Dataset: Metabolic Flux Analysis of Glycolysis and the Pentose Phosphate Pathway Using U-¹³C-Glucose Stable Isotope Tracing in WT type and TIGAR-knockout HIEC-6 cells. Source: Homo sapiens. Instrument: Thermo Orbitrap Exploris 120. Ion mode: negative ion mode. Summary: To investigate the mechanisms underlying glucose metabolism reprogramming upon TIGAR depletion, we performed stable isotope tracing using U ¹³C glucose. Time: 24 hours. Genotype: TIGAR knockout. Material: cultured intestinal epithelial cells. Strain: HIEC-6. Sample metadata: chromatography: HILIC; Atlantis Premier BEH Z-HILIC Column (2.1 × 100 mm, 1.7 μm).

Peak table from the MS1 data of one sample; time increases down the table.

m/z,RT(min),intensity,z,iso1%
182.9969,5.69,3.1e5,-,-
232.9024,5.69,2.8e5,-,-
554.7789,5.69,2.7e5,-,-
554.8232,5.69,1.9e5,-,-
316.8691,5.69,2.0e6,-,-
250.8662,5.69,4.9e5,-,-
468.8020,5.69,4.4e5,-,-
160.9297,5.69,2.9e5,-,-
684.8307,5.69,2.5e5,-,-
706.8126,5.69,2.3e5,-,-
732.7224,5.69,2.1e5,-,-
201.0710,5.70,1.9e6,-,-
488.8773,5.70,9.9e5,-,-
586.8541,5.70,5.2e5,-,-
267.9621,5.70,4.5e5,-,-
196.8869,5.70,3.6e5,-,-
667.7172,5.70,3.2e5,-,-
534.8049,5.70,3.2e5,-,-
293.8746,5.70,1.9e5,-,-
608.8359,5.70,1.9e5,-,-
652.7561,5.70,1.9e5,-,-
390.9003,5.70,1.6e6,-,-
258.8506,5.70,1.0e6,-,-
254.9133,5.70,8.4e5,-,-
202.9323,5.70,4.1e5,-,-
174.9470,5.71,7.7e5,-,-
296.8948,5.71,4.6e5,-,-
168.9206,5.71,3.7e5,-,-
544.7968,5.71,3.6e5,-,-
177.9402,5.71,2.7e5,-,-
330.8326,5.71,2.5e5,-,-
202.0744,5.71,4.9e5,-,-
610.7996,5.71,3.2e5,-,-
251.8641,5.71,2.8e5,-,-
198.9179,5.72,1.8e6,-,-
350.8386,5.72,5.1e5,-,-
111.0088,5.72,2.1e5,-,-
138.9713,5.72,2.1e5,-,-
212.9104,5.72,4.3e5,-,-
532.8411,5.72,3.5e5,-,-
169.9186,5.72,2.3e5,-,-
630.8180,5.72,1.9e5,-,-
540.0542,5.73,6.5e5,-,-
434.8642,5.73,5.8e5,-,-
180.8999,5.73,3.7e5,-,-
232.0130,5.73,3.5e5,-,-
585.0767,5.73,2.8e5,-,-
402.9950,5.73,2.0e5,-,-
176.8899,5.73,1.3e6,-,-
234.0287,5.73,5.7e5,-,-
545.0708,5.73,2.9e5,-,-
664.7559,5.74,2.6e5,-,-
152.9864,5.74,5.1e5,-,-
265.1479,5.74,2.7e5,-,-
199.8509,5.74,2.3e5,-,-
388.0650,5.75,4.8e5,-,-
624.1769,5.75,2.9e5,-,-
622.1702,5.75,1.9e5,-,-
613.1400,5.75,9.9e5,1,28
566.7788,5.75,3.9e5,-,-
342.9933,5.75,3.1e5,-,-
318.8769,5.75,2.8e5,-,-
236.0443,5.75,2.6e5,-,-
290.0882,5.75,2.5e5,-,-
616.1499,5.75,2.3e5,-,-
196.8893,5.76,9.4e5,-,-
336.8875,5.76,5.5e5,-,-
262.8146,5.76,2.6e5,-,-
589.7588,5.76,2.5e5,-,-
217.8539,5.77,2.0e6,-,-
214.8593,5.77,8.7e5,-,-
179.8844,5.77,1.9e6,-,-
354.8385,5.77,5.0e5,1,18
279.8097,5.78,1.5e6,-,-
280.8080,5.78,3.6e5,-,-
99.9257,5.78,2.5e5,-,-
402.9950,5.79,9.1e5,-,-
158.9391,5.79,7.8e5,-,-
408.0116,5.79,3.7e5,-,-
567.0368,5.79,2.8e5,-,-
569.0520,5.79,1.1e6,-,-
276.8151,5.79,6.8e5,-,-
574.0676,5.79,4.2e5,-,-
130.0874,5.79,3.5e5,-,-
822.9411,5.79,2.3e5,-,-
565.0478,5.79,1.0e6,1,17
575.0817,5.79,1.0e6,-,-
691.0268,5.79,8.8e5,1,15
670.9933,5.79,8.7e5,1,16
593.0498,5.79,4.6e5,-,-
696.0436,5.79,3.9e5,-,-
336.8281,5.79,2.8e5,-,-
823.9393,5.79,2.7e5,1,52
713.0088,5.79,2.3e5,-,-
570.0649,5.80,1.6e6,-,-
247.0320,5.80,3.1e5,-,-
444.9342,5.80,3.7e5,-,-
676.0100,5.80,2.9e5,-,-
431.0389,5.81,1.7e6,1,10
134.0472,5.81,2.5e5,-,-
214.8593,5.81,1.8e6,-,-
426.0222,5.81,1.5e6,1,14
271.9261,5.82,1.8e6,1,11
210.0285,5.82,9.4e5,1,8
199.8510,5.82,8.2e5,-,-
179.8920,5.82,3.3e5,-,-
362.9521,5.82,2.2e5,-,-
168.9813,5.82,7.3e5,-,-
191.0197,5.82,5.0e5,1,13
217.0829,5.82,2.8e5,-,-
99.9257,5.82,2.6e5,-,-
426.9235,5.82,2.4e5,-,-
427.9643,5.82,2.1e5,-,-
265.9482,5.82,2.0e5,-,-
265.0426,5.83,1.6e6,-,-
421.0643,5.83,5.3e5,-,-
193.0264,5.83,3.1e5,1,23
192.0181,5.83,3.1e5,-,-
308.0055,5.83,3.1e5,-,-
329.9875,5.83,3.0e5,-,-
362.9733,5.83,2.6e5,-,-
296.8947,5.83,2.5e5,-,-
120.9809,5.83,2.3e5,-,-
344.0055,5.83,2.2e5,-,-
341.9988,5.83,2.2e5,-,-
232.0104,5.83,2.1e5,-,-
519.0412,5.83,2.0e5,-,-
541.0233,5.83,2.0e5,-,-
309.9539,5.83,3.5e5,-,-
363.9251,5.83,2.8e5,-,-
210.0078,5.83,2.5e5,-,-
358.9477,5.83,2.3e5,-,-
363.9644,5.83,2.0e5,-,-
194.9465,5.83,1.2e6,-,-
236.9713,5.84,1.1e6,-,-
99.9257,5.84,2.8e5,-,-
274.8722,5.84,1.8e6,-,-
191.9838,5.85,6.9e5,-,-
179.8844,5.85,4.3e5,-,-
275.8722,5.85,3.1e5,-,-
256.8617,5.85,5.0e5,-,-
334.8391,5.85,1.9e5,-,-
292.8367,5.86,7.5e5,1,18
366.9908,5.86,3.1e5,-,-
352.8495,5.86,2.1e5,-,-
136.8917,5.87,1.2e6,-,-
445.0531,5.87,1.0e6,1,12
117.9287,5.87,8.6e5,-,-
135.8948,5.87,5.0e5,-,-
317.7792,5.87,2.9e5,-,-
372.8084,5.87,2.4e5,1,37
216.8468,5.87,2.0e5,-,-
158.9395,5.87,5.1e5,-,-
276.8205,5.88,8.5e5,1,30
316.7790,5.88,7.9e5,-,-
200.8511,5.89,2.5e5,-,-
136.8917,5.89,1.5e6,-,-
132.0294,5.89,4.9e5,-,-
165.0193,5.89,2.6e5,-,-
86.0328,5.90,1.7e6,-,-
129.0193,5.90,7.7e5,-,-
121.0295,5.90,2.2e5,-,-
191.9838,5.90,6.6e5,-,-
265.0425,5.90,4.5e5,-,-
395.9817,5.90,3.7e5,1,17
154.9656,5.90,3.6e5,-,-
130.0227,5.91,1.8e6,-,-
132.0294,5.91,8.1e5,-,-
88.0395,5.91,7.6e5,-,-
87.0362,5.91,7.5e5,-,-
141.0169,5.91,7.2e5,-,-
133.0328,5.91,6.5e5,-,-
296.0565,5.91,5.9e5,-,-
112.0121,5.91,5.4e5,-,-
131.0261,5.91,4.5e5,-,-
114.9341,5.91,4.5e5,-,-
89.0429,5.91,4.5e5,-,-
177.0226,5.91,4.2e5,-,-
173.0091,5.91,4.1e5,1,14
111.0088,5.91,3.1e5,-,-
178.0259,5.91,2.9e5,-,-
114.0188,5.91,2.5e5,-,-
115.0037,5.91,2.1e5,-,-
134.0361,5.91,1.9e5,-,-
85.0295,5.91,9.2e5,-,-
175.0158,5.91,9.1e5,1,22
71.0138,5.91,2.5e5,-,-
135.8948,5.92,5.1e5,-,-
115.0037,5.92,2.2e5,-,-
136.8917,5.93,1.5e6,-,-
86.0328,5.93,8.9e5,-,-
78.9590,5.93,2.0e6,-,-
141.0169,5.94,8.4e5,-,-
134.0472,5.94,2.0e5,-,-
117.9287,5.94,1.2e6,-,-
114.9341,5.95,5.4e5,-,-
194.9011,5.96,2.2e5,-,-
96.9696,5.97,1.9e6,-,-
172.0008,5.97,2.6e5,-,-
271.9261,5.97,1.1e6,1,14
296.0565,5.97,5.3e5,-,-
395.9817,5.97,2.2e5,-,-
136.8917,5.98,1.5e6,-,-
117.9287,5.98,1.2e6,-,-
158.9394,5.98,7.2e5,-,-
440.1324,5.98,5.2e5,1,20
219.5625,5.98,2.6e5,-,-
189.0517,5.99,4.9e5,1,8
402.9949,5.99,2.0e5,-,-
350.8604,5.99,2.2e5,-,-
176.8953,6.00,9.0e5,-,-
203.0674,6.00,2.4e5,-,-
132.9002,6.00,2.7e5,-,-
158.9394,6.01,7.9e5,-,-
214.8593,6.01,1.9e6,-,-
96.9696,6.01,1.5e6,-,-
191.9839,6.01,6.9e5,-,-
130.0874,6.01,2.1e5,-,-
274.8800,6.02,2.0e5,-,-
168.0431,6.02,5.9e5,-,-
273.8831,6.02,5.1e5,-,-
327.0705,6.02,3.1e5,-,-
192.9114,6.03,1.3e6,-,-
78.9590,6.03,1.7e6,-,-
236.9712,6.03,1.3e6,-,-
158.9391,6.04,9.7e5,-,-
141.0169,6.04,7.2e5,-,-
218.9583,6.04,2.0e5,-,-
117.9287,6.05,1.8e6,-,-
176.8953,6.05,1.3e6,-,-
114.9341,6.05,8.9e5,-,-
118.9269,6.05,4.7e5,-,-
196.9044,6.05,3.5e5,-,-
192.9114,6.05,1.4e6,-,-
236.9528,6.05,7.3e5,1,5
135.8948,6.05,6.7e5,-,-
133.0143,6.05,5.3e5,1,9
177.9031,6.05,4.1e5,-,-
130.0874,6.05,2.2e5,-,-
238.9130,6.05,1.9e5,-,-
114.9342,6.06,6.9e5,-,-
136.8917,6.06,1.7e6,-,-
191.9839,6.06,7.4e5,-,-
118.9269,6.06,5.2e5,-,-
541.0856,6.06,4.7e5,1,11
194.9105,6.06,2.0e5,-,-
158.9391,6.07,1.2e6,-,-
304.9791,6.07,4.2e5,1,16
168.0431,6.07,1.8e6,1,6
242.0799,6.07,3.5e5,-,-
190.9860,6.07,2.4e5,-,-
117.9287,6.07,1.8e6,-,-
177.8953,6.07,1.9e5,-,-
78.9590,6.08,1.7e6,-,-
133.0143,6.08,5.2e5,-,-
236.9768,6.09,3.9e5,-,-
96.9696,6.10,1.4e6,-,-
192.9114,6.10,1.3e6,-,-
265.0426,6.10,8.1e5,-,-
98.9491,6.10,5.1e5,-,-
327.0704,6.10,2.3e5,-,-
136.8917,6.11,1.9e6,-,-
82.9541,6.11,4.8e5,-,-
238.9129,6.11,2.1e5,-,-
199.8510,6.12,1.6e6,-,-
316.8900,6.12,3.3e5,1,25
331.9276,6.12,2.5e5,-,-
364.9678,6.12,2.4e5,1,20
158.9391,6.13,9.9e5,-,-
98.9558,6.13,9.2e5,-,-
277.8206,6.13,6.4e5,-,-
293.8367,6.13,3.0e5,-,-
117.9287,6.13,1.8e6,-,-
135.8948,6.13,7.9e5,-,-
178.8441,6.13,3.4e5,-,-
197.8949,6.13,2.9e5,-,-
130.0874,6.13,2.3e5,-,-
180.8827,6.14,1.4e6,1,12
114.9341,6.14,8.6e5,-,-
198.8811,6.14,7.9e5,-,-
276.8422,6.14,7.6e5,1,11
118.9269,6.14,5.2e5,-,-
174.9374,6.14,4.8e5,-,-
213.8988,6.14,4.7e5,-,-
349.8124,6.14,3.9e5,-,-
181.8810,6.14,3.8e5,-,-
516.1068,6.14,3.7e5,1,18
168.9111,6.14,2.6e5,-,-
212.9009,6.14,2.3e5,-,-
377.9935,6.14,2.2e5,-,-
250.8472,6.14,2.1e5,-,-
257.8450,6.14,1.5e6,-,-
194.8909,6.14,1.0e6,-,-
99.9257,6.14,7.4e5,-,-
177.8882,6.14,7.0e5,-,-
201.0710,6.14,5.7e5,1,19
218.9422,6.14,5.5e5,-,-
181.8784,6.14,4.9e5,-,-
198.8838,6.14,4.7e5,-,-
404.9042,6.14,4.1e5,1,28
180.8421,6.14,3.5e5,-,-
348.8145,6.14,3.2e5,1,25
97.9595,6.14,2.7e5,-,-
251.8450,6.14,2.4e5,-,-
374.7974,6.14,2.3e5,-,-
356.7868,6.14,2.2e5,-,-
371.7943,6.14,1.9e5,-,-
202.0788,6.15,1.1e6,1,15
297.8203,6.15,6.7e5,-,-
278.8096,6.15,5.3e5,-,-
178.8843,6.15,3.0e5,-,-
191.9838,6.15,7.6e5,1,7
314.7846,6.15,6.0e5,1,29
234.8199,6.15,4.8e5,-,-
274.8722,6.15,4.0e5,-,-
318.8675,6.15,3.5e5,1,25
376.7458,6.15,3.0e5,-,-
336.8782,6.15,2.6e5,-,-
298.8186,6.15,2.0e5,-,-
276.8205,6.16,2.1e6,-,-
292.8367,6.16,1.8e6,-,-
199.8510,6.16,1.8e6,-,-
317.7792,6.16,1.6e6,1,5
215.8595,6.16,3.8e5,-,-
372.8084,6.16,3.7e5,-,-
318.7778,6.16,3.6e5,1,24
274.8261,6.16,3.4e5,-,-
137.8919,6.16,3.1e5,-,-
354.7978,6.16,2.2e5,1,36
297.8289,6.16,2.1e5,-,-
218.8519,6.16,1.7e6,-,-
599.1119,6.16,5.7e5,-,-
200.8512,6.16,4.4e5,1,9
132.9002,6.16,4.0e5,-,-
594.0951,6.16,3.8e5,1,12
192.9114,6.16,1.1e6,-,-
168.9894,6.16,3.7e5,-,-
238.9688,6.16,2.3e5,-,-
141.0169,6.18,7.2e5,-,-
213.9083,6.18,2.7e5,-,-
176.8953,6.18,1.2e6,-,-
114.9341,6.19,8.0e5,-,-
96.9696,6.19,7.4e5,-,-
191.9838,6.19,6.7e5,-,-
190.9860,6.19,2.3e5,-,-
192.9114,6.20,1.1e6,-,-
141.0169,6.20,7.1e5,-,-
117.9287,6.20,1.6e6,-,-
135.8948,6.20,7.4e5,-,-
196.8948,6.21,3.9e5,-,-
274.8800,6.21,1.9e5,-,-
485.1988,6.22,5.3e5,1,25
134.0472,6.23,5.5e5,-,-
78.9590,6.23,1.4e6,-,-
178.8843,6.25,8.1e5,-,-
589.9047,6.25,3.6e5,-,-
584.8879,6.25,3.2e5,-,-
660.8834,6.25,2.1e5,-,-
282.9589,6.25,5.5e5,-,-
158.9391,6.26,1.3e6,-,-
274.8722,6.26,1.1e6,-,-
296.8202,6.26,7.7e5,-,-
487.9563,6.26,6.8e5,-,-
564.9164,6.26,4.7e5,-,-
481.9419,6.26,3.9e5,-,-
567.4241,6.26,2.8e5,-,-
431.8707,6.26,2.0e5,-,-
410.9140,6.26,2.0e5,-,-
592.9958,6.26,1.8e6,-,-
265.9837,6.26,9.5e5,2,17
283.4577,6.26,8.8e5,-,-
217.0030,6.26,8.4e5,1,8
510.0019,6.26,6.0e5,-,-
304.9790,6.26,5.5e5,1,21
482.9394,6.26,5.1e5,-,-
193.0264,6.26,5.1e5,1,20
527.9705,6.26,4.7e5,1,14
280.4504,6.26,4.3e5,-,-
621.9294,6.26,4.2e5,1,53
626.9464,6.26,3.9e5,-,-
627.9439,6.26,2.7e5,1,55
275.8722,6.26,2.0e5,-,-
562.4073,6.26,1.9e5,-,-
587.9791,6.26,1.5e6,1,30
431.0389,6.26,1.4e6,1,8
426.0221,6.26,1.2e6,1,11
197.8949,6.26,8.1e5,1,14
191.0197,6.26,7.2e5,1,11
280.9492,6.26,6.6e5,2,33
532.9873,6.26,5.8e5,-,-
194.9009,6.26,4.6e5,-,-
508.9985,6.26,3.1e5,-,-
521.9903,6.26,2.1e5,-,-
568.4227,6.26,2.1e5,1,32
536.4567,6.26,2.1e5,-,-
831.9088,6.26,2.0e5,2,108
178.8843,6.27,1.0e6,-,-
397.9201,6.27,4.5e5,1,19
392.9034,6.27,4.3e5,1,18
432.8683,6.27,4.0e5,-,-
